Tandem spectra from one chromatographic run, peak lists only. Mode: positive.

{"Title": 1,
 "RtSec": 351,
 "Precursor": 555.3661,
 "peaks": {"124.1267": 0.083,"159.0939": 0.083,"169.0499": 0.093,"171.0147": 0.098,"211.1306": 0.561,"239.1570": 0.186,"286.1807": 0.163,"327.1002": 0.085,"357.1890": 0.890,"385.2205": 0.371,"394.8799": 0.103,"409.2944": 1.000,"410.2976": 0.180,"411.2787": 0.105}}

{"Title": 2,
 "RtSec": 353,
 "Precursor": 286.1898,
 "peaks": {"67.0597": 0.084,"146.0617": 0.119,"147.0638": 0.084,"172.0747": 0.077,"174.0579": 0.152,"175.0646": 0.890,"176.0691": 0.075,"177.0685": 0.098,"186.0548": 1.000,"188.0755": 0.342,"200.0685": 0.166,"201.0814": 0.230,"202.0878": 0.155,"231.1975": 0.082}}

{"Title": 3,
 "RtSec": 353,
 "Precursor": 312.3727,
 "peaks": {"160.0679": 0.673,"162.0659": 0.635,"168.0765": 0.558,"175.0658": 0.519,"186.0533": 0.577,"188.0714": 1.000,"199.0780": 0.558,"214.0909": 0.462,"268.1655": 0.539,"294.1730": 0.423,"310.2833": 0.616}}

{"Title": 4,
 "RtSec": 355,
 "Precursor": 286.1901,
 "peaks": {"117.0579": 0.063,"146.0639": 0.087,"159.0717": 0.085,"174.0569": 0.066,"175.0642": 1.000,"176.0706": 0.063,"186.0559": 0.757,"187.0672": 0.074,"188.0735": 0.236,"202.0887": 0.087,"203.0909": 0.113,"214.0907": 0.070,"247.1444": 0.065,"268.1653": 0.066}}

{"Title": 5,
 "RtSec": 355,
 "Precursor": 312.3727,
 "peaks": {"174.0618": 0.257,"175.0771": 0.171,"188.0714": 1.000,"189.0890": 0.295,"200.0723": 0.286,"202.0839": 0.495,"212.0756": 0.276,"254.0764": 0.238,"259.0894": 0.390,"296.3385": 0.295}}

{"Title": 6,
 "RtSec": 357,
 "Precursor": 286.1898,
 "peaks": {"105.0398": 0.101,"146.0628": 0.217,"147.0739": 0.137,"158.0662": 0.093,"173.0627": 0.124,"175.0630": 0.809,"186.0579": 1.000,"187.0579": 0.224,"188.0736": 0.508,"189.0753": 0.075,"197.1402": 0.075,"202.0876": 0.098,"244.1377": 0.093,"269.1894": 0.072}}

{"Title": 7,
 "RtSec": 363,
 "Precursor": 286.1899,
 "peaks": {"146.0578": 0.215,"147.0731": 0.290,"159.0666": 0.141,"174.0632": 0.148,"175.0624": 0.690,"185.0880": 0.158,"186.0561": 1.000,"187.0614": 0.380,"188.0717": 0.448,"198.0995": 0.111,"200.0806": 0.219,"214.0914": 0.152,"216.1013": 0.172,"243.2328": 0.104}}

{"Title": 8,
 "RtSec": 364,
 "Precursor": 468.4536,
 "peaks": {"97.1025": 0.053,"102.0953": 0.082,"146.1208": 0.063,"249.1433": 0.058,"282.2924": 0.058,"286.1825": 0.071,"298.2216": 0.050,"311.2960": 0.470,"312.2986": 0.140,"326.3171": 0.058,"328.3488": 0.058,"339.1407": 0.055,"368.3540": 1.000,"369.3503": 0.229}}

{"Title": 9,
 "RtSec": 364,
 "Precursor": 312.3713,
 "peaks": {"104.0560": 0.252,"142.9866": 0.252,"146.0669": 0.298,"161.0455": 0.245,"167.9365": 0.185,"175.0642": 1.000,"176.0780": 0.159,"177.1623": 0.212,"183.0731": 0.166,"186.0566": 0.444,"188.0710": 0.172,"270.1740": 0.166,"271.1387": 0.166,"296.3358": 0.391}}

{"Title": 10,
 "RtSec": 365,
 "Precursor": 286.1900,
 "peaks": {"84.0921": 0.119,"146.0651": 0.249,"147.0697": 0.316,"170.0989": 0.149,"172.0748": 0.186,"175.0635": 0.989,"184.0724": 0.130,"186.0553": 1.000,"187.0526": 0.123,"188.0760": 0.405,"189.0771": 0.171,"200.0769": 0.134,"201.0977": 0.123,"284.2981": 0.164}}

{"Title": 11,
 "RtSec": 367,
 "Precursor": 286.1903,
 "peaks": {"132.0457": 0.100,"144.0779": 0.084,"147.0751": 0.114,"164.0597": 0.084,"171.0725": 0.091,"174.0448": 0.081,"175.0657": 0.471,"176.0688": 0.183,"186.0533": 1.000,"187.0609": 0.216,"188.0695": 0.279,"189.0820": 0.093,"200.0726": 0.137,"284.2867": 0.121}}

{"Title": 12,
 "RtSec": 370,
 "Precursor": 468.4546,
 "peaks": {"176.0687": 0.066,"211.1442": 0.082,"233.1199": 0.063,"311.2948": 0.286,"312.2905": 0.106,"327.1566": 0.050,"328.3290": 0.090,"368.3526": 1.000,"369.3555": 0.317,"370.3503": 0.079}}

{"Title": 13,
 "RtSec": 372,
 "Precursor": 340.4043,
 "peaks": {"132.0533": 1.000,"202.1113": 0.733,"214.0910": 0.733,"254.2901": 0.967,"259.9625": 0.733,"322.3561": 0.800}}

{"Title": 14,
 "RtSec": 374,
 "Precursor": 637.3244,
 "peaks": {"147.1170": 0.209,"239.0518": 0.123,"279.0030": 0.069,"295.1090": 0.072,"337.0269": 0.591,"338.0264": 0.132,"393.0840": 0.409,"394.0879": 0.106,"469.1223": 0.105,"470.1296": 0.062,"525.1786": 0.360,"526.1803": 0.072,"581.2420": 1.000,"582.2400": 0.371}}

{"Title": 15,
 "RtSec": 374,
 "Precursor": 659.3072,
 "peaks": {"210.0717": 0.475,"391.1626": 1.000,"495.2621": 0.831,"551.3346": 0.491,"638.3152": 0.339,"639.3095": 0.390,"640.3459": 0.509}}

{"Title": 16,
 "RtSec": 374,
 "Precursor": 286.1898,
 "peaks": {"146.0625": 0.221,"150.0607": 0.085,"158.0583": 0.088,"159.0695": 0.148,"174.0607": 0.092,"175.0657": 0.716,"182.0908": 0.092,"186.0600": 1.000,"188.0651": 0.107,"201.0909": 0.088,"230.1134": 0.088,"242.1797": 0.101,"252.7372": 0.104,"272.1991": 0.088}}

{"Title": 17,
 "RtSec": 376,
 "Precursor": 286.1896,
 "peaks": {"115.0664": 0.110,"146.0606": 0.539,"159.0691": 0.123,"172.0708": 0.114,"175.0634": 1.000,"183.0721": 0.215,"184.0767": 0.303,"186.0562": 0.789,"188.0684": 0.259,"189.0831": 0.219,"190.0891": 0.149,"202.0873": 0.228,"272.2039": 0.140,"284.3251": 0.189}}

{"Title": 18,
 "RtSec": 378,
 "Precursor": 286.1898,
 "peaks": {"124.0269": 0.128,"172.0744": 0.248,"175.0608": 0.914,"176.0709": 0.235,"186.0570": 1.000,"188.0685": 0.731,"189.0750": 0.115,"199.0598": 0.115,"202.0838": 0.149,"230.1574": 0.120,"231.1810": 0.115,"258.1871": 0.201,"272.2092": 0.355,"273.2126": 0.214}}

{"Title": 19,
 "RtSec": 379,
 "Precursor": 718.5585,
 "peaks": {"85.1002": 0.075,"95.0866": 0.099,"109.1020": 0.103,"123.1200": 0.096,"239.2324": 0.110,"265.2370": 0.080,"302.2072": 0.075,"313.1976": 0.073,"313.2825": 0.089,"339.2889": 0.077,"575.4871": 0.185,"577.5181": 1.000,"578.5162": 0.263,"579.5234": 0.195}}

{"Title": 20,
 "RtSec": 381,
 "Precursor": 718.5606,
 "peaks": {"83.0899": 0.128,"111.1154": 0.067,"123.1154": 0.076,"153.1213": 0.078,"184.0780": 0.076,"239.2370": 0.109,"265.2550": 0.078,"266.2589": 0.067,"282.2812": 0.103,"308.2961": 0.141,"339.3045": 0.126,"575.5063": 0.069,"577.5169": 1.000,"578.5201": 0.574}}

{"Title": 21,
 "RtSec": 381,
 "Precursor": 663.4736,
 "peaks": {"147.1161": 0.096,"195.1319": 0.088,"301.2071": 0.136,"383.1407": 0.252,"439.2039": 0.530,"440.2101": 0.153,"441.0038": 0.110,"495.2604": 1.000,"496.2642": 0.252,"497.2598": 0.096,"551.3204": 0.895,"552.3429": 0.153,"607.4000": 0.351,"608.4045": 0.122}}

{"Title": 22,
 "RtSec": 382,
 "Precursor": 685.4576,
 "peaks": {"111.1154": 0.590,"246.1939": 0.743,"283.1173": 0.846,"298.2872": 0.564,"332.3315": 0.641,"334.1699": 0.590,"353.1807": 0.897,"361.1672": 0.615,"362.3068": 0.667,"381.1694": 0.743,"426.2845": 0.590,"483.4329": 1.000,"670.7479": 0.821,"683.5729": 0.872}}

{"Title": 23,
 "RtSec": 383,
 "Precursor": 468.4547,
 "peaks": {"85.0651": 0.062,"102.0952": 0.065,"143.1160": 0.049,"212.0999": 0.062,"266.9980": 0.052,"311.3012": 0.506,"312.2999": 0.140,"321.3843": 0.049,"325.2352": 0.054,"328.3237": 0.191,"368.3525": 1.000,"369.3604": 0.194,"403.3220": 0.067,"422.3325": 0.070}}

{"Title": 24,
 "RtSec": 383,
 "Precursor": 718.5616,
 "peaks": {"83.0867": 0.070,"85.0710": 0.066,"117.0857": 0.080,"239.2379": 0.113,"265.2477": 0.113,"282.2744": 0.066,"283.2889": 0.064,"313.2729": 0.076,"360.3440": 0.082,"398.2561": 0.066,"434.2703": 0.062,"577.5215": 1.000,"578.5190": 0.396,"579.5309": 0.163}}

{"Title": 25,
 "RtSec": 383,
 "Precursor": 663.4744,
 "peaks": {"184.0746": 0.100,"326.0403": 0.107,"327.0724": 0.204,"383.1466": 0.483,"439.2051": 0.687,"440.2169": 0.204,"495.2679": 0.831,"496.2689": 0.599,"535.4153": 0.100,"551.3226": 1.000,"552.3318": 0.245,"588.5970": 0.097,"607.3777": 0.489,"608.3879": 0.100}}

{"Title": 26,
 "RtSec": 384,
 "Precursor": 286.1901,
 "peaks": {"146.0614": 0.241,"162.0580": 0.098,"172.0749": 0.092,"175.0640": 0.509,"184.0781": 0.092,"186.0574": 1.000,"188.0707": 0.374,"189.0806": 0.259,"198.0962": 0.112,"201.0798": 0.161,"213.1130": 0.103,"214.0911": 0.213,"216.1084": 0.170,"284.3221": 0.178}}

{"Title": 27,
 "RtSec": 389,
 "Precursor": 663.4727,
 "peaks": {"251.0396": 0.139,"289.0093": 0.229,"307.1141": 0.171,"327.0803": 0.194,"383.1349": 0.354,"439.2022": 0.725,"495.2625": 1.000,"496.2633": 0.449,"551.3303": 0.826,"552.3318": 0.281,"553.3364": 0.220,"607.3829": 0.403,"608.3943": 0.203,"661.4813": 0.226}}

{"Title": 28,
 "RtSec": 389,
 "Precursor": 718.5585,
 "peaks": {"95.0891": 0.172,"144.0857": 0.132,"239.2337": 0.245,"280.2552": 0.119,"282.2859": 0.139,"283.2776": 0.109,"313.2709": 0.152,"562.4647": 0.152,"572.5469": 0.126,"575.4981": 0.126,"576.5569": 0.116,"577.5205": 1.000,"578.5273": 0.364,"649.5718": 0.142}}

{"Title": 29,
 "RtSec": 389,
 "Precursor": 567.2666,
 "peaks": {"97.0708": 0.127,"111.1196": 0.201,"123.1200": 0.177,"165.1638": 0.141,"171.1393": 0.329,"181.1543": 0.124,"186.0511": 0.156,"247.2407": 0.148,"265.2534": 0.322,"294.0646": 1.000,"295.0629": 0.124,"311.2928": 0.470,"368.3514": 0.671,"369.3583": 0.357}}

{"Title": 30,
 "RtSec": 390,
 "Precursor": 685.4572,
 "peaks": {"155.0036": 0.771,"255.2252": 0.657,"262.1656": 0.914,"328.2180": 0.743,"371.1794": 0.600,"382.2888": 1.000,"496.2541": 0.714,"682.1951": 0.457}}

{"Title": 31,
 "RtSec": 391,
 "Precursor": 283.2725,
 "peaks": {"83.0896": 0.135,"93.0749": 0.120,"111.0814": 0.079,"121.0611": 0.084,"135.1118": 0.087,"136.0823": 0.082,"173.1712": 0.089,"175.0680": 0.079,"179.0838": 0.082,"183.0721": 0.128,"186.0553": 0.204,"199.0685": 0.087,"226.0991": 1.000,"227.1015": 0.143}}

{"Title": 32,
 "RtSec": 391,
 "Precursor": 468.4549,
 "peaks": {"146.1201": 0.054,"214.1463": 0.058,"311.2911": 0.376,"312.2980": 0.108,"313.2988": 0.094,"314.1003": 0.046,"315.1065": 0.056,"328.3218": 0.150,"368.3503": 1.000,"369.3574": 0.187,"370.3641": 0.046,"394.3173": 0.042,"427.3100": 0.039,"429.2094": 0.044}}

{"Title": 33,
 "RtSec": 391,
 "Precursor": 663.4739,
 "peaks": {"289.0182": 0.086,"307.1095": 0.111,"327.0748": 0.340,"328.0909": 0.097,"383.1390": 0.312,"439.2006": 0.616,"440.2068": 0.181,"495.2666": 1.000,"496.2699": 0.394,"498.2866": 0.103,"551.3281": 0.427,"552.3277": 0.133,"607.3934": 0.427,"661.4907": 0.249}}

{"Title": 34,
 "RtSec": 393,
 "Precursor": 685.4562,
 "peaks": {"272.1880": 0.745,"286.1865": 0.529,"323.3976": 0.392,"384.1483": 1.000,"392.8419": 0.392,"439.1841": 0.569,"440.2090": 0.882,"492.3715": 0.510,"496.2918": 0.373,"553.3452": 0.569,"608.3881": 0.608,"637.1067": 0.666,"682.6221": 0.353,"683.4169": 0.392}}

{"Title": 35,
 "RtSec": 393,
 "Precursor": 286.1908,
 "peaks": {"79.0613": 0.337,"146.0626": 0.327,"147.0649": 0.327,"158.0659": 0.296,"175.0685": 1.000,"186.0607": 0.877,"187.0521": 0.327,"188.0739": 0.960,"200.0766": 0.327,"201.0701": 0.653,"202.0775": 0.347,"214.0905": 0.316,"283.1378": 0.276,"284.2965": 0.919}}

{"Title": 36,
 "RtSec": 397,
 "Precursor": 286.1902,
 "peaks": {"130.0687": 0.117,"145.0977": 0.117,"146.0590": 0.312,"174.0600": 0.186,"175.0643": 0.615,"176.0734": 0.160,"186.0579": 1.000,"187.0741": 0.156,"188.0685": 0.229,"201.0888": 0.165,"202.0843": 0.199,"212.1185": 0.104,"216.9076": 0.104,"284.2926": 0.320}}

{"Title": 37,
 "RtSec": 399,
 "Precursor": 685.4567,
 "peaks": {"251.0377": 0.213,"341.7036": 0.223,"354.3027": 0.521,"358.2292": 0.266,"383.1627": 0.223,"440.2007": 0.213,"460.2566": 0.223,"460.7216": 0.245,"496.2658": 0.457,"497.2746": 1.000,"608.3677": 0.351,"665.4586": 0.223,"670.9122": 0.309,"671.3910": 0.245}}

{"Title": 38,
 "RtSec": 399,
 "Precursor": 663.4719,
 "peaks": {"307.1101": 0.071,"327.0820": 0.165,"383.1391": 0.309,"384.1418": 0.078,"439.2015": 0.707,"440.2075": 0.189,"495.2681": 1.000,"496.2688": 0.230,"497.2812": 0.101,"551.3272": 0.618,"552.3317": 0.218,"607.3906": 0.280,"608.3884": 0.128,"609.3881": 0.092}}

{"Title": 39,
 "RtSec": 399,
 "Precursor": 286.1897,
 "peaks": {"132.0386": 0.226,"133.0513": 0.164,"146.0617": 0.126,"147.0697": 0.170,"160.0759": 0.214,"172.0746": 0.126,"175.0641": 1.000,"176.0691": 0.264,"186.0582": 0.579,"187.0571": 0.145,"188.0738": 0.786,"189.0716": 0.308,"200.0775": 0.189,"201.0705": 0.214}}

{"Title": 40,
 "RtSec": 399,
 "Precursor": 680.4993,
 "peaks": {"341.2207": 0.110,"383.1435": 0.408,"385.1490": 0.104,"439.2057": 0.696,"440.1967": 0.327,"475.3102": 0.129,"495.2668": 1.000,"496.2686": 0.379,"551.3273": 0.722,"552.3364": 0.285,"553.3481": 0.152,"607.3868": 0.919,"608.3987": 0.388,"663.4532": 0.197}}

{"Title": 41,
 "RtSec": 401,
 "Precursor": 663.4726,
 "peaks": {"251.0376": 0.050,"327.0758": 0.037,"383.1413": 0.356,"384.1425": 0.056,"439.2002": 0.426,"440.2010": 0.117,"495.2655": 1.000,"496.2694": 0.286,"551.3252": 0.643,"552.3281": 0.193,"553.3306": 0.069,"607.3867": 0.187,"608.4019": 0.129}}

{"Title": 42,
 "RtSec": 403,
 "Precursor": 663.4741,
 "peaks": {"251.0527": 0.045,"252.0489": 0.046,"327.0789": 0.100,"383.1421": 0.433,"384.1429": 0.088,"439.2027": 0.597,"440.2099": 0.137,"495.2654": 1.000,"496.2692": 0.294,"497.2628": 0.092,"551.3251": 0.769,"552.3391": 0.213,"607.3888": 0.222,"608.3940": 0.133}}

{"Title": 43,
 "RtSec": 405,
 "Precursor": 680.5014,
 "peaks": {"383.1288": 0.196,"439.2014": 0.386,"440.1953": 0.290,"441.2178": 0.099,"495.2633": 1.000,"496.2729": 0.699,"497.2558": 0.176,"551.3257": 0.812,"552.3281": 0.466,"607.3951": 0.631,"608.3971": 0.253,"609.4010": 0.097,"663.4482": 0.205,"664.4531": 0.125}}

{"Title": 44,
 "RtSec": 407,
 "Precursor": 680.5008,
 "peaks": {"327.0658": 0.082,"383.1399": 0.242,"439.2035": 0.467,"495.2658": 1.000,"496.2713": 0.225,"497.2935": 0.103,"551.3278": 0.563,"552.3317": 0.223,"607.3931": 0.605,"608.3916": 0.115,"609.3859": 0.099,"643.4478": 0.085,"663.4661": 0.218,"664.4496": 0.141}}

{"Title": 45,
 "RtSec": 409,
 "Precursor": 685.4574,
 "peaks": {"127.0766": 0.714,"129.9814": 0.786,"147.1161": 0.690,"166.1485": 0.762,"348.8336": 0.643,"354.2953": 0.762,"355.9650": 0.548,"440.1979": 0.714,"496.2675": 1.000,"497.2853": 0.643,"510.8733": 0.643,"551.3348": 0.571,"613.3619": 0.762,"625.3859": 0.571}}

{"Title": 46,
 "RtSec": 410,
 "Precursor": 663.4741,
 "peaks": {"251.0498": 0.115,"327.0779": 0.064,"383.1438": 0.436,"384.1455": 0.092,"439.2030": 0.551,"440.2098": 0.232,"495.2682": 1.000,"496.2678": 0.406,"497.2771": 0.084,"551.3314": 0.719,"552.3315": 0.230,"553.3240": 0.062,"607.3908": 0.312,"608.4037": 0.109}}

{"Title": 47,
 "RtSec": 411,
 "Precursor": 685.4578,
 "peaks": {"168.0104": 0.528,"307.1028": 0.694,"346.3380": 0.972,"354.8056": 0.722,"372.3602": 0.611,"440.2098": 0.472,"496.2612": 0.889,"581.3969": 0.611,"607.4091": 1.000,"608.4222": 0.416,"611.3826": 0.500}}

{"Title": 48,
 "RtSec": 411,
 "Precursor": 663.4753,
 "peaks": {"251.0478": 0.053,"327.0859": 0.149,"383.1423": 0.321,"384.1477": 0.046,"439.2048": 0.413,"440.2076": 0.171,"495.2666": 1.000,"496.2711": 0.241,"497.2718": 0.080,"551.3295": 0.783,"552.3313": 0.246,"553.3214": 0.053,"607.3958": 0.382,"608.3983": 0.149}}

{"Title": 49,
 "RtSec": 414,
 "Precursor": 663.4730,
 "peaks": {"251.0466": 0.047,"307.1088": 0.051,"327.0789": 0.129,"363.1707": 0.053,"383.1408": 0.332,"384.1463": 0.084,"439.2053": 0.685,"440.2081": 0.193,"495.2677": 1.000,"496.2703": 0.285,"551.3301": 0.579,"552.3340": 0.190,"607.3929": 0.291,"608.3958": 0.083}}

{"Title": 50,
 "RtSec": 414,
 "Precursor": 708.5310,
 "peaks": {"307.1152": 0.141,"376.3079": 0.086,"383.1489": 0.098,"439.2088": 0.410,"440.2188": 0.112,"441.2125": 0.084,"495.2656": 1.000,"496.2650": 0.181,"551.3320": 0.625,"552.3287": 0.093,"607.3933": 0.580,"608.3969": 0.172,"663.4630": 0.184,"664.4573": 0.274}}

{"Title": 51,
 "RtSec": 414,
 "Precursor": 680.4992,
 "peaks": {"327.0928": 0.136,"383.1400": 0.173,"384.1415": 0.164,"425.3518": 0.083,"439.2061": 0.778,"495.2717": 1.000,"496.2697": 0.596,"551.3328": 0.910,"552.3379": 0.249,"553.3404": 0.088,"607.3903": 0.936,"608.3954": 0.268,"663.4542": 0.333,"665.4426": 0.069}}

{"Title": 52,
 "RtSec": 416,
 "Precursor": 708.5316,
 "peaks": {"307.0931": 0.067,"376.3206": 0.061,"383.1395": 0.096,"439.2103": 0.586,"440.2067": 0.112,"495.2724": 1.000,"496.2660": 0.145,"551.3312": 0.595,"552.3247": 0.149,"607.3932": 0.711,"608.3976": 0.202,"609.3936": 0.063,"663.4673": 0.244,"664.4468": 0.116}}

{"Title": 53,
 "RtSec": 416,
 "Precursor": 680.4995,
 "peaks": {"251.0518": 0.115,"252.0498": 0.120,"279.1213": 0.103,"383.1444": 0.252,"439.2039": 0.615,"440.2108": 0.194,"495.2701": 1.000,"496.2724": 0.158,"551.3291": 0.663,"552.3261": 0.340,"607.3943": 0.739,"608.3934": 0.256,"663.4550": 0.132,"664.4641": 0.124}}

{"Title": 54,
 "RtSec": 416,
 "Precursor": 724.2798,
 "peaks": {"495.2646": 0.063,"551.3293": 0.060,"607.3984": 0.031,"683.2391": 0.119,"684.2396": 0.044,"685.2444": 0.042,"685.4408": 1.000,"686.4432": 0.286}}

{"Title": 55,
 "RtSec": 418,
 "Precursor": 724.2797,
 "peaks": {"439.2087": 0.030,"495.2644": 0.038,"551.3277": 0.055,"607.3923": 0.083,"683.2335": 0.144,"684.2444": 0.038,"685.2308": 0.085,"685.4393": 1.000,"686.4439": 0.212,"687.4476": 0.033}}

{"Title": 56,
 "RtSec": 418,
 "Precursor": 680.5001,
 "peaks": {"157.1704": 0.125,"271.2016": 0.140,"383.1444": 0.339,"439.2047": 0.818,"440.2125": 0.214,"495.2679": 0.986,"496.2732": 0.379,"551.3246": 0.789,"552.3303": 0.276,"607.3901": 1.000,"608.4033": 0.262,"643.2946": 0.256,"663.4525": 0.322,"664.4630": 0.157}}

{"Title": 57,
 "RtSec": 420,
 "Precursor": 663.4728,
 "peaks": {"307.1075": 0.095,"327.0781": 0.139,"383.1426": 0.282,"384.1494": 0.061,"439.2032": 0.483,"440.2075": 0.167,"495.2646": 1.000,"496.2678": 0.314,"497.2747": 0.068,"551.3282": 0.637,"552.3354": 0.222,"553.3354": 0.068,"607.3901": 0.231,"608.3900": 0.099}}

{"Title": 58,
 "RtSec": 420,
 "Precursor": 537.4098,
 "peaks": {"286.1851": 0.500,"288.1912": 0.917,"328.2076": 0.944,"369.2177": 0.472,"370.2240": 0.722,"377.3214": 0.556,"451.4251": 0.861,"495.2948": 1.000,"535.3045": 0.833}}

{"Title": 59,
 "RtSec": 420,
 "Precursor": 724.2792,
 "peaks": {"495.2677": 0.098,"496.2696": 0.042,"551.3271": 0.051,"607.3928": 0.064,"667.2038": 0.032,"683.2311": 0.172,"684.2299": 0.082,"685.2340": 0.068,"685.4358": 1.000,"686.4415": 0.266}}

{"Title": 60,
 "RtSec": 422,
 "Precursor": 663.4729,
 "peaks": {"251.0418": 0.041,"327.0787": 0.112,"383.1393": 0.346,"384.1452": 0.118,"439.2032": 0.668,"440.2028": 0.169,"495.2647": 0.949,"496.2691": 0.268,"551.3264": 1.000,"552.3308": 0.263,"553.3357": 0.055,"607.3939": 0.406,"608.3898": 0.139,"609.3922": 0.045}}

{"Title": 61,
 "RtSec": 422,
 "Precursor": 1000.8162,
 "peaks": {"339.2864": 0.053,"340.3918": 0.204,"439.2067": 0.277,"495.2643": 0.818,"496.2651": 0.312,"551.3259": 0.944,"552.3307": 0.280,"553.3315": 0.080,"607.3907": 1.000,"608.3943": 0.456,"609.4005": 0.102,"663.4511": 0.944,"664.4580": 0.370,"665.4622": 0.222}}

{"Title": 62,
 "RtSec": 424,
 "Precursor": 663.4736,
 "peaks": {"307.1069": 0.065,"327.0808": 0.148,"383.1441": 0.341,"384.1487": 0.076,"439.2035": 0.560,"440.2086": 0.130,"495.2652": 1.000,"496.2707": 0.289,"497.2808": 0.046,"551.3273": 0.562,"552.3336": 0.211,"553.3289": 0.055,"607.3911": 0.250,"608.3932": 0.096}}

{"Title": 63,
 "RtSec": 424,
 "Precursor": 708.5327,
 "peaks": {"147.1161": 0.102,"383.1425": 0.250,"439.2028": 1.000,"495.2667": 0.923,"496.2660": 0.287,"497.2657": 0.127,"551.3262": 0.904,"552.3303": 0.380,"607.3850": 0.753,"608.3946": 0.586,"663.4570": 0.636,"664.4735": 0.114,"666.4714": 0.114,"706.5048": 0.176}}

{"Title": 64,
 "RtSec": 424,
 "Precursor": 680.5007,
 "peaks": {"334.0647": 0.113,"338.3361": 0.148,"339.3438": 0.111,"340.3500": 0.106,"383.1574": 0.183,"439.2004": 0.819,"440.2000": 0.280,"495.2668": 0.835,"496.2690": 0.221,"551.3273": 1.000,"552.3285": 0.501,"607.3887": 0.675,"608.3923": 0.257,"663.4577": 0.132}}

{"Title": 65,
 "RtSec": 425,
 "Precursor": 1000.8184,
 "peaks": {"340.3949": 0.114,"439.1991": 0.210,"440.1964": 0.039,"495.2590": 1.000,"496.2702": 0.208,"551.3275": 0.801,"552.3301": 0.233,"553.3340": 0.058,"607.3912": 0.848,"608.3917": 0.321,"609.3972": 0.066,"663.4510": 0.963,"664.4590": 0.290,"665.4600": 0.105}}

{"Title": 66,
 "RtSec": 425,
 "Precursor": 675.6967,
 "peaks": {"97.1040": 0.139,"139.1149": 0.069,"149.1407": 0.064,"198.1887": 0.128,"240.2295": 0.059,"242.2491": 0.059,"247.2348": 0.057,"254.2439": 0.083,"268.2629": 0.083,"303.3111": 0.178,"321.3138": 0.352,"322.3161": 0.110,"338.3448": 1.000,"339.3449": 0.137}}

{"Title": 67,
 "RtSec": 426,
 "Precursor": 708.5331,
 "peaks": {"326.2707": 0.053,"383.1427": 0.048,"439.2020": 0.394,"440.2032": 0.068,"456.8723": 0.046,"495.2614": 1.000,"496.2659": 0.164,"551.3265": 0.409,"552.3375": 0.123,"607.3892": 0.489,"608.3967": 0.156,"609.3859": 0.076,"663.4518": 0.274,"664.4574": 0.121}}

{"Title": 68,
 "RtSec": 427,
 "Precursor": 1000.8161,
 "peaks": {"340.3961": 0.360,"439.2062": 0.214,"440.2103": 0.134,"495.2649": 0.993,"496.2716": 0.402,"497.2697": 0.127,"551.3271": 0.962,"552.3336": 0.285,"607.3907": 1.000,"608.3901": 0.501,"640.4274": 0.108,"663.4568": 0.833,"664.4601": 0.534,"665.4664": 0.193}}

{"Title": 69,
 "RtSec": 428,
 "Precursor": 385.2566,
 "peaks": {"102.0144": 0.122,"118.9744": 0.174,"160.9952": 0.596,"161.9941": 0.047,"162.9883": 0.052,"231.1009": 0.067,"273.1221": 1.000,"274.1235": 0.122,"275.1172": 0.086}}

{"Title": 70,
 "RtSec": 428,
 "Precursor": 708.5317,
 "peaks": {"286.1820": 0.093,"376.3475": 0.132,"427.8650": 0.086,"439.1996": 0.462,"440.2076": 0.176,"495.2665": 1.000,"496.2687": 0.259,"551.3282": 0.619,"552.3302": 0.230,"607.3917": 0.902,"608.3928": 0.391,"609.3929": 0.078,"663.4490": 0.267,"664.4555": 0.125}}

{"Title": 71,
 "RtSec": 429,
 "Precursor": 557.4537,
 "peaks": {"160.0680": 0.659,"286.1605": 0.887,"287.2112": 0.568,"300.1946": 0.705,"302.1858": 1.000,"303.1949": 0.455,"360.1987": 0.432,"371.1438": 0.841,"508.4560": 0.455,"519.3507": 0.432,"527.3853": 0.659,"536.5144": 0.455,"554.5124": 0.500,"555.4708": 0.909}}

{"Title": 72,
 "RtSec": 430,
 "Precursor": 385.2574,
 "peaks": {"102.0125": 0.176,"118.9753": 0.055,"160.9962": 0.660,"162.9922": 0.082,"232.1102": 0.031,"273.1216": 1.000,"274.1250": 0.226,"275.1198": 0.103}}

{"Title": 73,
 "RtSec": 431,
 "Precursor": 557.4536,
 "peaks": {"256.1236": 0.275,"287.1756": 0.421,"359.2807": 0.348,"377.2975": 0.304,"411.3242": 0.362,"446.2407": 0.391,"555.4173": 1.000}}

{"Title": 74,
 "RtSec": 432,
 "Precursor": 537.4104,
 "peaks": {"178.1652": 0.400,"199.1060": 0.480,"201.1619": 0.500,"213.0859": 0.640,"237.1190": 0.580,"258.1581": 0.640,"260.1590": 0.380,"279.1747": 0.500,"313.2673": 0.540,"367.1041": 0.600,"409.3366": 0.540,"432.3083": 0.500,"535.3951": 1.000}}

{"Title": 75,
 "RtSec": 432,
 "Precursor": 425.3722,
 "peaks": {"256.2975": 0.183,"283.2363": 0.168,"391.2670": 0.244,"407.2968": 0.183,"423.3312": 1.000}}

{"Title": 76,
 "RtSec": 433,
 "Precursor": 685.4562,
 "peaks": {"235.1307": 1.000,"269.2116": 0.700,"288.1957": 0.800,"309.1855": 0.634,"345.3084": 0.667,"393.2490": 0.733,"496.3430": 0.867,"537.4028": 0.900,"569.5040": 0.967,"643.3848": 0.700,"683.4575": 0.433}}

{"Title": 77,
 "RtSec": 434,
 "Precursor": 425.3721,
 "peaks": {"230.8303": 0.036,"285.3210": 0.039,"366.2616": 0.034,"368.4361": 0.034,"375.2330": 0.039,"404.2069": 0.043,"407.3059": 0.077,"416.7849": 0.039,"422.3061": 0.050,"423.3307": 1.000}}

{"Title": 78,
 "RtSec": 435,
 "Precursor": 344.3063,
 "peaks": {"188.0571": 0.119,"230.1553": 0.233,"231.1693": 0.103,"246.1845": 0.154,"247.1857": 0.115,"287.2190": 0.075,"314.2476": 0.423,"315.2603": 0.103,"328.2619": 1.000,"329.2768": 0.324,"330.2765": 0.217,"341.2872": 0.103,"341.3955": 0.107,"342.2521": 0.221}}

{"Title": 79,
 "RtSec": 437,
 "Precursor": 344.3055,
 "peaks": {"148.1155": 0.104,"202.0937": 0.093,"214.0822": 0.119,"230.1430": 0.104,"231.2079": 0.111,"245.1683": 0.244,"273.1999": 0.093,"299.2242": 0.115,"302.2307": 0.126,"314.2628": 0.115,"315.2601": 0.233,"328.2664": 1.000,"329.2703": 0.726,"341.3984": 0.130}}

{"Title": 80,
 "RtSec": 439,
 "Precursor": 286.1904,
 "peaks": {"146.0600": 0.107,"159.0708": 0.132,"172.0844": 0.095,"174.0550": 0.085,"175.0647": 0.394,"176.0684": 0.132,"186.0574": 0.860,"187.0617": 0.127,"188.0731": 0.080,"189.0819": 0.152,"190.0912": 0.067,"201.0852": 0.135,"284.3217": 0.077,"286.1865": 1.000}}

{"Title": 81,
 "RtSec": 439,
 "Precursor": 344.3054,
 "peaks": {"200.1062": 0.429,"230.1539": 0.735,"261.1271": 0.633,"314.2545": 0.388,"328.2705": 1.000,"329.2501": 0.572,"341.4217": 0.449,"342.2604": 0.592}}

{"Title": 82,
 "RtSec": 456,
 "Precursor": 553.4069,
 "peaks": {"159.1167": 0.041,"256.0598": 0.056,"263.1927": 0.036,"268.1636": 0.053,"313.1787": 1.000,"314.1833": 0.189,"315.1745": 0.129,"316.1696": 0.036,"437.3672": 0.051,"513.4659": 0.060,"539.0231": 0.060,"550.6192": 0.216,"551.3906": 0.043,"551.6254": 0.155}}

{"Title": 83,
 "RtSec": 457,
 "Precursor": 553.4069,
 "peaks": {"263.1971": 0.071,"313.1819": 1.000,"314.1852": 0.185,"315.1850": 0.065,"550.6315": 0.090}}

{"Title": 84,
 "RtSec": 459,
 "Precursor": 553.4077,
 "peaks": {"221.2197": 0.105,"263.2083": 0.159,"264.2047": 0.087,"287.1870": 0.108,"300.3395": 0.102,"313.1824": 1.000,"314.1840": 0.189,"354.2130": 0.090,"367.1530": 0.084,"423.1467": 0.084,"437.3858": 0.093,"550.6375": 0.543,"551.3583": 0.084,"551.6302": 0.312}}

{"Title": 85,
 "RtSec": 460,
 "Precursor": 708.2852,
 "peaks": {"299.0268": 0.073,"317.0356": 0.125,"333.0663": 0.085,"383.0875": 0.073,"417.1230": 0.057,"433.1202": 0.076,"435.1250": 0.063,"651.2095": 0.166,"652.1920": 0.067,"653.2029": 0.065,"667.2419": 1.000,"668.2440": 0.474,"669.2393": 0.527,"685.2537": 0.092}}

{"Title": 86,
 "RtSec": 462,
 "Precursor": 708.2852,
 "peaks": {"279.1207": 0.055,"299.0236": 0.073,"315.0567": 0.060,"317.0359": 0.080,"383.0772": 0.118,"415.0971": 0.058,"417.1190": 0.057,"433.1197": 0.062,"651.2080": 0.230,"653.1974": 0.096,"667.2365": 1.000,"668.2371": 0.260,"669.2336": 0.375,"685.2428": 0.103}}

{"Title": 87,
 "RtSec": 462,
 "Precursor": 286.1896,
 "peaks": {"119.0527": 0.116,"142.0658": 0.195,"144.0479": 0.146,"146.0643": 0.213,"159.0779": 0.116,"174.0624": 0.128,"175.0673": 0.671,"176.0695": 0.152,"186.0561": 1.000,"187.0616": 0.122,"188.0789": 0.402,"211.0989": 0.128,"228.1456": 0.189,"284.3289": 0.177}}

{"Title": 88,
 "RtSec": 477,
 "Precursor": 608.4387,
 "peaks": {"159.0950": 0.848,"162.1079": 0.757,"355.1505": 1.000,"479.4366": 0.697,"562.5305": 0.757,"605.4052": 0.818}}

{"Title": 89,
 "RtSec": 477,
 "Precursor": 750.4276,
 "peaks": {"122.0979": 0.095,"161.1112": 0.184,"211.1094": 0.115,"292.1238": 0.082,"385.3025": 0.082,"522.2348": 0.079,"615.4768": 0.098,"617.5159": 0.108,"633.4344": 0.092,"635.4252": 0.095,"709.3794": 1.000,"710.3934": 0.702,"711.3886": 0.420,"712.3865": 0.118}}

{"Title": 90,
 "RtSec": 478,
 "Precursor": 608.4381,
 "peaks": {"122.0967": 0.938,"164.1006": 0.656,"329.2469": 0.813,"476.2829": 0.656,"522.7396": 0.625,"531.3770": 1.000,"588.3172": 0.750}}

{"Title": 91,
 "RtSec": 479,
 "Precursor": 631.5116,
 "peaks": {"186.2250": 0.107,"199.0957": 0.094,"362.1791": 0.118,"418.2580": 0.365,"474.3136": 1.000,"475.1533": 0.096,"475.3117": 0.177,"485.9716": 0.126,"530.3748": 0.421,"531.3666": 0.212,"547.7029": 0.075,"586.4310": 0.284,"587.4496": 0.247,"628.9284": 0.091}}

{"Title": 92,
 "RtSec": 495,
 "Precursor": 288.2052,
 "peaks": {"146.0625": 0.177,"147.0700": 0.253,"159.0698": 0.580,"162.0500": 0.134,"175.0661": 0.435,"176.0644": 0.177,"186.0620": 0.575,"202.0845": 0.355,"216.0918": 0.145,"242.1107": 0.102,"282.7316": 0.102,"286.1827": 1.000}}

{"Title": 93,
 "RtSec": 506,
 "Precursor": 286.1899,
 "peaks": {"105.0470": 0.223,"146.0597": 0.536,"147.0741": 0.241,"159.0785": 0.250,"162.0588": 0.446,"174.0590": 0.214,"175.0630": 1.000,"185.0887": 0.223,"186.0627": 0.973,"187.0624": 0.223,"188.0717": 0.687,"200.0784": 0.277,"201.0845": 0.214,"284.3223": 0.268}}

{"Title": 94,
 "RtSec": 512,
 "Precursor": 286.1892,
 "peaks": {"102.0953": 0.236,"112.9572": 0.178,"133.0515": 0.161,"146.0609": 0.822,"147.0733": 0.195,"174.0520": 0.362,"175.0609": 0.833,"176.0672": 0.161,"186.0558": 1.000,"187.0557": 0.195,"192.0724": 0.121,"202.0868": 0.253,"228.1166": 0.132,"270.2890": 0.201}}

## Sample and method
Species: Pseudomonas aeruginosa
Instrument: microTOF LC
Sample: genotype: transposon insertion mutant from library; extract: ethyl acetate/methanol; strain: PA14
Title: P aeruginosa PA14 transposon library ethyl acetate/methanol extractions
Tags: proteomics
